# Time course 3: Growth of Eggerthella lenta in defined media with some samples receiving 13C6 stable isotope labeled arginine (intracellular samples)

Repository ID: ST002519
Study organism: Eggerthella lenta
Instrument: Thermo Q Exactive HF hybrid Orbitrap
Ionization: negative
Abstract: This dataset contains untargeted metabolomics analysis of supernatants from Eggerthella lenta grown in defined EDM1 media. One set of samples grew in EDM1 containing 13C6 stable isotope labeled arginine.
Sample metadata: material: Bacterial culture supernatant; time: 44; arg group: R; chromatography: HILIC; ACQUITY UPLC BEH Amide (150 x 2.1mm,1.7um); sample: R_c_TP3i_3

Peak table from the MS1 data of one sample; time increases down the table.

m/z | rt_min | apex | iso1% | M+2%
117.039 | 2.39 | 2.6e4 | - | -
231.996 | 2.39 | 2.6e4 | - | -
146.046 | 2.39 | 2.0e4 | - | -
290.854 | 2.39 | 1.8e4 | - | -
297.869 | 2.39 | 1.6e4 | - | -
118.030 | 2.39 | 1.5e4 | - | -
187.813 | 2.39 | 1.5e4 | - | -
277.877 | 2.39 | 1.5e4 | - | -
145.862 | 2.39 | 1.4e4 | - | -
256.822 | 2.39 | 1.3e4 | - | -
168.990 | 2.39 | 1.3e4 | - | -
102.933 | 2.39 | 1.3e4 | - | -
217.108 | 2.39 | 1.3e4 | - | -
202.091 | 2.41 | 2.4e4 | - | -
172.007 | 2.41 | 1.8e4 | - | -
364.874 | 2.41 | 1.4e4 | - | -
206.082 | 2.41 | 1.3e4 | - | -
128.018 | 2.43 | 5.5e4 | - | -
317.830 | 2.43 | 3.8e4 | - | -
112.965 | 2.43 | 2.1e4 | - | -
146.908 | 2.43 | 1.3e4 | - | -
187.061 | 2.44 | 1.5e4 | - | -
128.933 | 2.47 | 2.4e4 | - | -
126.936 | 2.48 | 3.7e4 | - | -
82.946 | 2.48 | 1.3e4 | - | -
90.988 | 2.49 | 5.2e4 | - | -
146.941 | 2.49 | 2.0e4 | - | -
267.848 | 2.50 | 3.9e4 | - | -
190.879 | 2.50 | 2.8e4 | - | -
212.019 | 2.50 | 2.4e4 | - | -
214.822 | 2.50 | 2.0e4 | - | -
270.943 | 2.50 | 1.5e4 | - | -
403.832 | 2.50 | 1.4e4 | - | -
219.930 | 2.50 | 1.3e4 | - | -
158.046 | 2.50 | 1.2e4 | - | -
129.056 | 2.52 | 1.5e5 | - | -
265.851 | 2.52 | 6.0e4 | - | -
339.839 | 2.52 | 4.9e4 | - | -
91.020 | 2.52 | 4.9e4 | - | -
253.093 | 2.52 | 4.8e4 | - | -
